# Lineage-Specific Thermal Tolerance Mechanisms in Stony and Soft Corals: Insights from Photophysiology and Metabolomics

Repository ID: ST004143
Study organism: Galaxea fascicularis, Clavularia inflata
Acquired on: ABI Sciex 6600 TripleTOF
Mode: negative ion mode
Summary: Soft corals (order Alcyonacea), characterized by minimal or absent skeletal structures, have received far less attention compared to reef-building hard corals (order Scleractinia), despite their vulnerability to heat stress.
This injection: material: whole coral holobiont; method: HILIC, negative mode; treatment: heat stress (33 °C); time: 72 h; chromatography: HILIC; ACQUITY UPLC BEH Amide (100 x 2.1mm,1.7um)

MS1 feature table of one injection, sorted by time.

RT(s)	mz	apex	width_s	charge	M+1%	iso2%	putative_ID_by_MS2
149	955.538	6.1e4	10	1	63	-
149	1019.565	2.4e5	6	1	64	54
149	466.110	4.9e4	5	1	20	36
151	991.527	7.1e5	5	1	61	-
151	1017.576	3.0e5	8	-	-	-
151	481.254	4.8e4	4	1	23	-
152	993.534	3.1e6	5	1	53	50
152	535.301	5.9e4	3	1	27	-
154	965.501	3.9e5	4	1	58	-
154	931.539	2.1e5	9	1	56	25
154	967.518	3.4e6	4	1	53	55
155	945.531	6.3e5	4	1	54	61
155	943.513	3.4e5	4	1	56	-
155	521.285	5.9e4	3	1	22	5
156	941.500	2.2e5	4	1	58	-
156	555.283	1.6e6	4	1	29	11
156	134.047	1.6e6	7	1	7	-
156	923.543	1.2e5	4	1	43	-
156	925.556	1.0e5	4	1	49	38
156	279.038	5.8e4	6	1	9	30
157	1163.470	1.3e5	3	1	80	54
157	919.516	8.3e4	4	1	51	108
157	643.159	5.3e6	4	1	51	57
157	667.202	1.8e5	4	1	55	30
157	742.235	1.3e5	3	1	60	30
157	778.212	9.5e4	3	1	69	70
157	733.179	5.0e4	4	1	52	33
158	607.181	7.0e4	3	2	58	-
159	897.531	6.9e4	4	1	51	44
159	483.270	5.4e4	3	1	20	-
159	481.255	5.8e4	3	1	22	-
161	527.251	1.1e5	3	1	29	12
161	373.070	5.9e4	5	1	18	-
163	130.889	9.9e4	16	1	11	43
163	135.031	5.8e4	7	1	10	-	C5H3N4O-
164	128.892	8.1e4	16	-	-	-
165	555.282	9.6e5	3	1	28	10
165	369.144	3.5e5	3	1	19	33
165	333.168	2.5e5	3	1	19	2
165	208.120	8.6e4	3	1	13	-
168	678.413	2.1e5	4	1	43	42
169	658.168	6.5e4	3	1	57	62
170	355.128	7.1e4	3	-	-	-
170	319.151	5.6e4	3	1	20	-
171	582.130	8.9e4	5	1	30	16
175	659.150	2.4e5	3	1	55	54
175	620.376	2.0e5	4	1	38	9
175	542.334	8.9e4	4	1	29	-
175	242.066	7.0e4	5	1	9	-
175	657.136	5.2e4	4	1	57	-
175	1157.696	4.8e4	3	1	67	68
175	606.326	4.7e4	5	1	29	42
175	596.334	5.1e6	3	1	35	41
175	546.341	3.7e5	3	1	34	8
175	671.511	1.6e5	3	1	42	12
175	602.298	1.3e5	4	1	32	46
175	429.294	8.7e4	3	1	21	-	C22H41N2O6-
175	544.344	6.8e4	5	1	29	-
175	692.253	5.6e4	5	1	37	38
176	1025.676	4.8e4	3	1	62	20
177	657.496	9.2e5	5	1	42	13
177	570.317	3.2e5	4	1	37	44
178	531.313	3.1e5	3	1	34	7
178	514.304	6.1e4	4	1	26	-
179	464.313	2.9e6	6	1	26	5	C23H47NO6P-
179	913.577	3.3e5	4	1	55	17
179	911.560	6.5e4	3	1	48	-
179	929.629	4.9e4	3	1	46	-	C46H95N2O12P2-
180	558.232	6.7e4	6	1	37	85
180	901.600	4.8e4	3	1	47	8	C44H91N2O12P2-
181	462.297	8.5e5	4	1	27	-	C23H45NO6P-
181	450.296	8.7e4	3	1	25	-	C22H45NO6P-
181	586.360	6.9e4	4	1	36	37
181	524.332	9.9e4	4	1	28	37
181	544.304	6.0e4	3	1	28	-
182	530.203	9.4e4	3	1	35	80
182	436.282	3.4e6	4	1	23	4	C21H43NO6P-
182	873.568	6.2e4	2	1	38	-	C42H87N2O12P2-
183	558.330	8.4e5	4	1	30	37
183	959.643	7.3e4	3	1	45	-
184	508.338	1.1e5	4	1	27	3
184	582.191	7.3e4	3	1	33	-
184	572.378	5.9e4	4	1	32	32
184	544.351	6.4e5	3	1	28	35
184	530.300	6.2e5	3	1	36	40
184	582.374	1.1e5	3	1	37	9
184	369.143	9.0e4	3	1	22	27
184	333.167	7.2e4	3	1	20	-
184	371.092	6.1e4	3	1	22	17
185	542.335	7.8e4	2	1	32	-
186	273.055	2.6e5	3	-	-	-
186	641.500	2.1e5	4	1	43	14
186	673.490	7.8e4	5	1	42	12
186	309.031	5.0e4	3	-	-	-
186	580.394	3.0e5	2	1	34	-
186	494.359	2.0e5	5	1	29	4
187	554.346	1.9e6	3	1	29	8
187	568.397	1.9e6	3	1	31	8
187	552.362	1.8e5	3	1	31	-
187	1063.726	6.1e4	3	1	61	21
